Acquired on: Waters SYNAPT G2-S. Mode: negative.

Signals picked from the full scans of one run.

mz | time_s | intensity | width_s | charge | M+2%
107.050 | 566 | 2.3e2 | 88 | - | -
379.270 | 566 | 1.8e2 | 68 | - | -
194.905 | 571 | 2.3e3 | 149 | - | -
117.929 | 571 | 2.0e3 | 182 | - | -
118.927 | 571 | 8.7e2 | 33 | - | -
190.929 | 571 | 8.2e2 | 45 | - | -
256.846 | 571 | 8.2e2 | 32 | - | -
258.916 | 571 | 7.3e2 | 45 | - | -
478.847 | 571 | 6.9e2 | 37 | - | -
307.158 | 571 | 5.2e2 | 20 | - | -
165.042 | 571 | 5.2e2 | 68 | - | -
177.903 | 571 | 5.1e2 | 40 | - | -
714.756 | 571 | 4.6e2 | 37 | - | -
195.905 | 571 | 4.3e2 | 56 | - | -
199.851 | 571 | 4.1e2 | 53 | - | -
272.883 | 571 | 3.9e2 | 23 | - | -
578.865 | 571 | 3.9e2 | 56 | - | -
183.016 | 571 | 3.8e2 | 41 | - | -
300.809 | 571 | 3.7e2 | 48 | - | -
328.905 | 571 | 3.6e2 | 32 | - | -
750.794 | 571 | 3.6e2 | 28 | - | -
772.713 | 571 | 3.6e2 | 36 | - | -
724.870 | 571 | 3.3e2 | 45 | - | -
195.049 | 571 | 3.2e2 | 43 | - | -
196.024 | 571 | 3.1e2 | 28 | - | -
477.196 | 571 | 3.0e2 | 41 | - | -
800.719 | 571 | 2.4e2 | 56 | - | -
191.056 | 571 | 2.4e2 | 117 | - | -
232.924 | 571 | 2.3e2 | 15 | - | -
571.346 | 571 | 2.1e2 | 32 | - | -
337.205 | 575 | 1.9e3 | 40 | 1 | -
102.957 | 575 | 1.5e3 | 224 | - | -
342.872 | 575 | 1.3e3 | 65 | - | -
114.934 | 575 | 9.5e2 | 48 | - | -
216.853 | 575 | 8.4e2 | 33 | - | -
698.781 | 575 | 6.2e2 | 56 | - | -
184.916 | 575 | 5.2e2 | 73 | - | -
154.947 | 575 | 4.7e2 | 60 | - | -
442.804 | 575 | 4.0e2 | 68 | - | -
176.895 | 575 | 4.0e2 | 101 | - | -
630.800 | 575 | 3.9e2 | 48 | - | -
180.900 | 575 | 3.3e2 | 56 | - | -
160.935 | 575 | 2.5e2 | 32 | - | -
360.974 | 575 | 2.5e2 | 52 | - | -
348.817 | 575 | 2.1e2 | 52 | - | -
138.020 | 575 | 2.1e2 | 69 | - | -
836.757 | 575 | 2.0e2 | 41 | - | -
536.806 | 575 | 1.7e2 | 20 | - | -
327.127 | 578 | 1.9e3 | 15 | - | -
358.846 | 578 | 8.1e2 | 56 | - | -
746.788 | 578 | 6.9e2 | 41 | - | -
798.712 | 578 | 6.3e2 | 40 | - | -
332.844 | 578 | 5.3e2 | 43 | - | -
460.867 | 578 | 4.6e2 | 25 | - | -
614.823 | 578 | 4.3e2 | 65 | - | -
264.856 | 578 | 3.7e2 | 76 | - | -
664.823 | 578 | 3.4e2 | 73 | - | -
292.986 | 578 | 2.9e2 | 36 | - | -
716.760 | 578 | 2.1e2 | 45 | - | -
132.901 | 578 | 2.0e2 | 43 | - | -
274.885 | 583 | 1.8e3 | 65 | - | -
238.836 | 583 | 1.4e3 | 56 | 1 | -
431.192 | 583 | 1.4e3 | 61 | 1 | 29
458.867 | 583 | 7.1e2 | 84 | - | -
341.202 | 583 | 6.0e2 | 33 | - | -
528.851 | 583 | 4.9e2 | 40 | - | -
321.209 | 583 | 4.9e2 | 69 | - | -
578.778 | 583 | 4.6e2 | 48 | - | -
682.808 | 583 | 3.9e2 | 69 | - | -
546.835 | 583 | 3.5e2 | 76 | - | -
798.804 | 583 | 3.2e2 | 61 | - | -
146.923 | 583 | 3.0e2 | 49 | - | -
172.958 | 583 | 2.9e2 | 80 | - | -
254.926 | 583 | 2.1e2 | 45 | - | -
368.799 | 583 | 1.9e2 | 40 | - | -
808.683 | 583 | 1.9e2 | 56 | - | -
316.779 | 583 | 1.8e2 | 28 | - | -
714.841 | 583 | 1.7e2 | 28 | - | -
306.823 | 587 | 6.7e2 | 71 | - | -
740.841 | 587 | 5.3e2 | 40 | - | -
246.039 | 587 | 4.3e2 | 45 | - | -
834.755 | 587 | 3.6e2 | 76 | - | -
558.796 | 587 | 3.4e2 | 65 | - | -
374.820 | 587 | 3.4e2 | 28 | - | -
594.752 | 587 | 2.7e2 | 88 | - | -
732.729 | 587 | 2.3e2 | 32 | - | -
196.869 | 587 | 2.3e2 | 36 | - | -
432.860 | 587 | 2.3e2 | 48 | - | -
620.764 | 587 | 2.0e2 | 48 | - | -
792.860 | 587 | 1.9e2 | 48 | - | -
206.898 | 591 | 1.3e3 | 65 | 1 | -
410.860 | 591 | 7.3e2 | 56 | - | -
662.826 | 591 | 5.7e2 | 56 | - | -
782.742 | 591 | 5.6e2 | 69 | - | -
562.807 | 591 | 5.3e2 | 65 | - | -
646.767 | 591 | 4.3e2 | 101 | - | -
710.746 | 591 | 3.8e2 | 32 | - | -
100.926 | 591 | 3.6e2 | 160 | - | -
814.780 | 591 | 3.4e2 | 25 | - | -
526.769 | 591 | 2.9e2 | 48 | - | -
343.875 | 591 | 2.4e2 | 40 | - | -
222.841 | 595 | 7.6e2 | 56 | - | -
104.954 | 595 | 6.1e2 | 65 | - | -
426.833 | 595 | 5.3e2 | 76 | - | -
374.809 | 595 | 3.9e2 | 28 | - | -
814.695 | 595 | 2.9e2 | 101 | - | -
560.802 | 595 | 2.6e2 | 61 | - | -
307.821 | 595 | 2.1e2 | 53 | - | -
198.866 | 595 | 2.0e2 | 25 | - | -
290.859 | 600 | 6.6e2 | 84 | - | -
494.822 | 600 | 6.3e2 | 48 | - | -
212.911 | 600 | 5.9e2 | 96 | - | -
510.793 | 600 | 5.6e2 | 60 | - | -
280.898 | 600 | 4.9e2 | 124 | - | -
474.841 | 600 | 4.6e2 | 33 | - | -
720.784 | 600 | 4.1e2 | 60 | - | -
296.890 | 600 | 3.7e2 | 48 | - | -
216.856 | 600 | 3.7e2 | 28 | - | -
766.770 | 600 | 3.4e2 | 65 | - | -
736.757 | 600 | 3.2e2 | 32 | - | -
376.903 | 600 | 3.0e2 | 84 | - | -
712.752 | 600 | 2.9e2 | 43 | - | -
842.780 | 600 | 2.6e2 | 51 | - | -
233.155 | 600 | 1.3e2 | 25 | - | -
816.769 | 603 | 3.9e2 | 36 | - | -
244.975 | 603 | 3.4e2 | 73 | - | -
748.787 | 603 | 3.2e2 | 81 | - | -
264.966 | 603 | 2.9e2 | 45 | - | -
816.685 | 603 | 2.1e2 | 28 | - | -
102.932 | 606 | 4.0e2 | 145 | - | -
714.751 | 611 | 4.9e2 | 28 | - | -
312.835 | 611 | 3.5e2 | 79 | - | -
225.955 | 611 | 2.6e2 | 56 | - | -
810.680 | 611 | 2.6e2 | 60 | - | -
322.795 | 611 | 2.0e2 | 44 | - | -
284.843 | 611 | 1.7e2 | 25 | - | -
333.134 | 615 | 1.0e3 | 28 | - | -
840.699 | 615 | 3.7e2 | 81 | - | -
764.763 | 615 | 3.6e2 | 84 | - | -
746.704 | 615 | 3.2e2 | 88 | - | -
752.724 | 615 | 3.1e2 | 88 | - | -
142.930 | 615 | 2.8e2 | 20 | - | -
272.882 | 615 | 2.8e2 | 35 | - | -
125.929 | 615 | 2.5e2 | 112 | - | -
491.358 | 615 | 2.3e2 | 73 | - | -
364.872 | 615 | 2.3e2 | 41 | - | -
183.013 | 619 | 3.6e2 | 36 | - | -
830.662 | 619 | 3.4e2 | 28 | - | -
328.810 | 619 | 3.0e2 | 59 | - | -
275.884 | 619 | 1.9e2 | 41 | - | -
173.082 | 619 | 1.8e2 | 36 | - | -
138.910 | 619 | 1.7e2 | 35 | - | -
584.789 | 619 | 1.6e2 | 28 | - | -
233.970 | 619 | 1.6e2 | 48 | - | -
200.859 | 623 | 1.5e3 | 64 | - | -
128.928 | 623 | 9.6e2 | 101 | - | -
201.858 | 623 | 4.2e2 | 84 | - | -
736.747 | 623 | 3.5e2 | 25 | - | -
410.855 | 623 | 3.1e2 | 40 | - | -
668.755 | 623 | 2.8e2 | 51 | - | -
726.713 | 623 | 2.7e2 | 44 | - | -
696.768 | 628 | 4.4e2 | 48 | - | -
730.726 | 628 | 3.9e2 | 61 | - | -
766.761 | 628 | 2.3e2 | 36 | - | -
537.886 | 628 | 2.2e2 | 40 | - | -
530.865 | 628 | 1.3e2 | 36 | - | -
243.063 | 628 | 1.3e2 | 35 | - | -
101.934 | 631 | 1.1e3 | 140 | - | -
145.924 | 631 | 5.8e2 | 60 | - | -
788.757 | 631 | 4.3e2 | 76 | - | -
142.928 | 631 | 3.7e2 | 64 | - | -
324.889 | 631 | 3.1e2 | 112 | - | -
684.740 | 631 | 2.9e2 | 31 | - | -
224.998 | 631 | 2.8e2 | 84 | - | -
516.806 | 631 | 2.1e2 | 59 | - | -
784.731 | 631 | 2.0e2 | 36 | - | -
770.708 | 631 | 1.7e2 | 23 | - | -
365.139 | 634 | 4.5e2 | 41 | - | -
820.703 | 634 | 3.3e2 | 60 | - | -
432.843 | 634 | 2.6e2 | 23 | - | -
263.960 | 634 | 2.3e2 | 20 | - | -
814.684 | 634 | 1.8e2 | 40 | - | -
137.892 | 634 | 1.4e2 | 43 | - | -
340.863 | 634 | 1.3e2 | 81 | - | -
442.893 | 639 | 6.1e2 | 99 | - | -
816.768 | 639 | 3.5e2 | 56 | - | -
386.940 | 639 | 2.4e2 | 44 | - | -
827.764 | 639 | 1.1e2 | 35 | - | -
846.719 | 647 | 4.5e2 | 53 | - | -
705.807 | 647 | 1.7e2 | 36 | - | -
730.811 | 651 | 4.8e2 | 20 | - | -
724.868 | 651 | 2.2e2 | 51 | - | -
151.012 | 651 | 2.2e2 | 48 | - | -
298.885 | 651 | 1.6e2 | 28 | - | -
307.193 | 651 | 1.5e2 | 61 | - | -
408.848 | 651 | 1.4e2 | 25 | - | -
798.795 | 656 | 3.2e2 | 36 | - | -
453.924 | 656 | 3.2e2 | 168 | - | -
712.744 | 656 | 2.9e2 | 40 | - | -
309.172 | 656 | 2.8e2 | 51 | - | -
584.798 | 659 | 6.9e2 | 28 | - | -
600.780 | 659 | 4.9e2 | 28 | - | -
844.712 | 659 | 2.4e2 | 77 | - | -
172.940 | 659 | 1.8e2 | 36 | - | -
168.990 | 659 | 1.8e2 | 41 | - | -
732.815 | 659 | 1.7e2 | 33 | - | -
134.061 | 662 | 3.7e2 | 196 | - | -
490.810 | 662 | 3.2e2 | 112 | - | -
510.789 | 662 | 2.1e2 | 31 | - | -
833.754 | 662 | 1.9e2 | 40 | - | -
236.961 | 667 | 3.2e2 | 144 | - | -
670.765 | 667 | 2.6e2 | 51 | - | -
181.976 | 667 | 2.4e2 | 56 | - | -
311.202 | 667 | 2.1e2 | 41 | - | -
626.783 | 671 | 6.6e2 | 53 | - | -
558.797 | 671 | 4.4e2 | 33 | - | -
196.024 | 671 | 3.9e2 | 81 | - | -
680.798 | 671 | 3.8e2 | 76 | - | -
614.815 | 671 | 1.6e2 | 36 | - | -
179.055 | 675 | 4.4e2 | 56 | - | -
350.894 | 675 | 3.4e2 | 28 | - | -
748.788 | 675 | 3.3e2 | 68 | - | -
418.880 | 675 | 3.0e2 | 76 | - | -
290.858 | 675 | 2.2e2 | 28 | - | -
721.781 | 675 | 1.9e2 | 33 | - | -
652.788 | 679 | 1.0e3 | 48 | - | -
706.803 | 679 | 4.2e2 | 56 | - | -
730.820 | 679 | 3.6e2 | 41 | - | -
364.860 | 679 | 3.3e2 | 76 | - | -
621.845 | 679 | 3.2e2 | 53 | - | -
605.871 | 679 | 3.1e2 | 28 | - | -
492.812 | 679 | 2.7e2 | 61 | - | -
596.841 | 679 | 2.3e2 | 69 | - | -
489.277 | 684 | 4.5e2 | 33 | 1 | -
798.811 | 684 | 3.9e2 | 16 | - | -
278.970 | 684 | 3.5e2 | 36 | - | -
237.944 | 684 | 3.3e2 | 69 | - | -
321.210 | 684 | 2.7e2 | 44 | - | -
814.690 | 684 | 2.6e2 | 20 | - | -
728.719 | 684 | 1.8e2 | 25 | - | -
444.889 | 684 | 1.8e2 | 36 | - | -
848.720 | 687 | 4.6e2 | 69 | - | -
141.924 | 687 | 4.0e2 | 129 | - | -
808.831 | 687 | 4.0e2 | 84 | - | -
537.888 | 687 | 3.5e2 | 69 | - | -
553.859 | 687 | 2.5e2 | 84 | - | -
239.066 | 687 | 2.5e2 | 77 | - | -
100.925 | 687 | 1.9e2 | 20 | - | -
516.815 | 690 | 6.4e2 | 35 | - | -
266.933 | 690 | 3.4e2 | 51 | - | -
569.840 | 690 | 2.4e2 | 36 | - | -
756.820 | 695 | 1.0e3 | 68 | - | -
554.851 | 695 | 3.5e2 | 56 | - | -
448.824 | 695 | 2.3e2 | 120 | - | -
752.737 | 695 | 2.0e2 | 56 | - | -
474.840 | 699 | 4.8e2 | 96 | - | -
846.717 | 699 | 4.2e2 | 23 | - | -
780.739 | 699 | 2.9e2 | 61 | - | -
654.787 | 699 | 2.7e2 | 77 | - | -
752.716 | 699 | 2.0e2 | 33 | - | -
266.152 | 699 | 1.3e2 | 23 | - | -
381.230 | 703 | 7.3e2 | 43 | 1 | -
311.201 | 703 | 2.4e2 | 16 | - | -
326.903 | 703 | 2.3e2 | 25 | - | -
664.823 | 703 | 1.8e2 | 79 | - | -
225.955 | 703 | 1.4e2 | 28 | - | -
833.745 | 707 | 3.4e2 | 13 | - | -
518.809 | 707 | 2.7e2 | 36 | - | -
538.888 | 707 | 2.5e2 | 40 | - | -
789.765 | 712 | 4.1e2 | 96 | - | -
710.737 | 712 | 2.6e2 | 28 | - | -
294.181 | 712 | 2.0e2 | 48 | - | -
820.728 | 712 | 1.7e2 | 48 | - | -
752.725 | 715 | 3.6e2 | 144 | - | -
832.753 | 715 | 3.5e2 | 31 | - | -
360.972 | 715 | 2.7e2 | 160 | - | -
434.857 | 715 | 2.4e2 | 36 | - | -
847.725 | 715 | 2.3e2 | 56 | - | -
187.023 | 715 | 2.2e2 | 68 | - | -
602.782 | 715 | 2.2e2 | 61 | - | -
815.778 | 715 | 1.8e2 | 64 | - | -
621.857 | 715 | 1.5e2 | 33 | - | -
842.776 | 718 | 4.7e2 | 43 | - | -
213.037 | 718 | 3.2e2 | 100 | - | -
228.903 | 718 | 3.1e2 | 48 | - | -
324.891 | 718 | 2.8e2 | 64 | - | -
341.003 | 718 | 2.2e2 | 81 | - | -
827.779 | 718 | 1.9e2 | 41 | - | -
766.756 | 718 | 1.6e2 | 33 | - | -
849.764 | 718 | 1.3e2 | 36 | - | -
728.718 | 723 | 3.1e2 | 25 | - | -
114.990 | 723 | 2.3e2 | 25 | - | -
501.854 | 723 | 2.2e2 | 53 | - | -
132.899 | 723 | 2.0e2 | 33 | - | -
512.921 | 723 | 1.8e2 | 20 | - | -
654.794 | 727 | 4.7e2 | 33 | - | -
220.954 | 727 | 3.9e2 | 224 | - | -
822.713 | 727 | 3.8e2 | 107 | - | -
389.161 | 727 | 3.6e2 | 31 | - | -
250.965 | 727 | 3.4e2 | 76 | - | -
181.991 | 727 | 2.9e2 | 137 | - | -
181.977 | 727 | 2.6e2 | 20 | - | -
196.022 | 727 | 2.5e2 | 28 | - | -
768.710 | 727 | 2.2e2 | 31 | - | -
233.972 | 727 | 2.2e2 | 87 | - | -
658.734 | 727 | 2.0e2 | 43 | - | -
417.899 | 727 | 1.8e2 | 36 | - | -
172.959 | 727 | 1.8e2 | 36 | - | -
816.823 | 727 | 1.7e2 | 48 | - | -
321.174 | 731 | 2.0e3 | 28 | 1 | 12
474.841 | 731 | 8.6e2 | 31 | - | -
157.012 | 731 | 8.4e2 | 148 | - | -
239.068 | 731 | 3.2e2 | 51 | - | -
225.957 | 731 | 2.4e2 | 33 | - | -
178.051 | 735 | 1.5e3 | 248 | - | -
191.057 | 735 | 2.4e2 | 84 | - | -
596.838 | 735 | 2.2e2 | 76 | - | -
764.804 | 735 | 2.1e2 | 44 | - | -
338.866 | 739 | 3.4e2 | 115 | - | -
808.822 | 739 | 3.3e2 | 28 | - | -
836.694 | 739 | 2.9e2 | 112 | - | -
195.064 | 739 | 2.0e2 | 84 | - | -
838.687 | 739 | 1.7e2 | 33 | - | -
790.818 | 739 | 1.6e2 | 44 | - | -
806.728 | 743 | 3.5e2 | 28 | - | -
448.831 | 743 | 2.6e2 | 36 | - | -
326.903 | 743 | 1.9e2 | 23 | - | -
138.020 | 746 | 4.1e2 | 73 | - | -
822.759 | 746 | 2.8e2 | 16 | - | -
408.851 | 746 | 2.5e2 | 101 | - | -
574.771 | 746 | 2.4e2 | 41 | - | -
492.361 | 746 | 2.2e2 | 40 | - | -
794.767 | 746 | 2.2e2 | 35 | - | -
119.035 | 746 | 1.8e2 | 31 | - | -
674.858 | 746 | 1.8e2 | 36 | - | -
280.908 | 751 | 8.7e2 | 80 | - | -
820.711 | 751 | 4.0e2 | 28 | - | -
145.050 | 751 | 2.4e2 | 36 | - | -
809.757 | 751 | 2.3e2 | 48 | - | -
826.802 | 751 | 2.3e2 | 25 | - | -
353.215 | 751 | 2.0e2 | 31 | - | -
775.759 | 751 | 1.9e2 | 31 | - | -
630.786 | 751 | 1.3e2 | 28 | - | -
149.994 | 755 | 3.9e2 | 51 | - | -
491.358 | 755 | 3.6e2 | 132 | - | -
324.887 | 755 | 3.2e2 | 20 | - | -
313.173 | 755 | 3.0e2 | 23 | - | -
812.685 | 755 | 1.6e2 | 43 | - | -
802.789 | 755 | 1.4e2 | 23 | - | -
384.193 | 755 | 1.4e2 | 23 | - | -
254.905 | 759 | 4.6e2 | 132 | - | -
121.029 | 759 | 3.7e2 | 92 | - | -
406.852 | 759 | 3.7e2 | 64 | - | -
187.098 | 759 | 3.3e2 | 60 | - | -
748.777 | 759 | 3.2e2 | 56 | - | -
307.194 | 759 | 3.2e2 | 69 | - | -
600.770 | 759 | 3.1e2 | 96 | - | -
654.786 | 759 | 3.1e2 | 56 | - | -
818.750 | 759 | 2.9e2 | 79 | - | -
392.873 | 759 | 2.7e2 | 33 | - | -
810.682 | 759 | 1.9e2 | 56 | - | -
762.747 | 759 | 1.8e2 | 25 | - | -
783.745 | 759 | 1.8e2 | 48 | - | -
786.766 | 759 | 1.7e2 | 36 | - | -
279.163 | 763 | 1.6e3 | 31 | - | -
321.210 | 763 | 1.3e3 | 41 | - | -
516.811 | 763 | 3.4e2 | 56 | - | -
395.129 | 763 | 2.9e2 | 32 | - | -
308.960 | 763 | 2.4e2 | 44 | - | -
821.711 | 763 | 2.1e2 | 23 | - | -
790.774 | 763 | 1.9e2 | 25 | - | -
724.866 | 763 | 1.6e2 | 33 | - | -
379.155 | 767 | 1.4e3 | 56 | 1 | -
432.856 | 767 | 7.8e2 | 92 | - | -
209.079 | 767 | 3.8e2 | 224 | - | -
490.816 | 767 | 3.2e2 | 120 | - | -
172.941 | 767 | 2.4e2 | 20 | - | -
377.160 | 767 | 2.3e2 | 15 | - | -
347.149 | 767 | 2.0e2 | 20 | - | -
167.033 | 767 | 1.7e2 | 36 | - | -
309.174 | 771 | 2.5e3 | 28 | 1 | -
128.960 | 771 | 7.4e2 | 144 | - | -
558.804 | 771 | 5.8e2 | 91 | - | -
425.257 | 771 | 3.7e2 | 40 | - | -
600.781 | 771 | 3.7e2 | 60 | - | -
196.025 | 771 | 3.6e2 | 117 | - | -
142.996 | 771 | 3.4e2 | 144 | - | -
128.036 | 771 | 3.3e2 | 84 | - | -
574.777 | 771 | 3.2e2 | 60 | - | -
356.162 | 771 | 2.3e2 | 28 | - | -
311.200 | 771 | 2.3e2 | 59 | - | -
599.090 | 771 | 2.2e2 | 25 | - | -
168.031 | 771 | 1.5e2 | 20 | - | -
518.817 | 774 | 3.0e2 | 112 | - | -
653.800 | 774 | 2.6e2 | 25 | - | -
244.975 | 774 | 2.3e2 | 76 | - | -
528.895 | 774 | 2.1e2 | 40 | - | -
136.892 | 779 | 1.3e3 | 124 | - | -
351.220 | 779 | 7.9e2 | 32 | - | -
271.064 | 779 | 6.3e2 | 48 | - | -
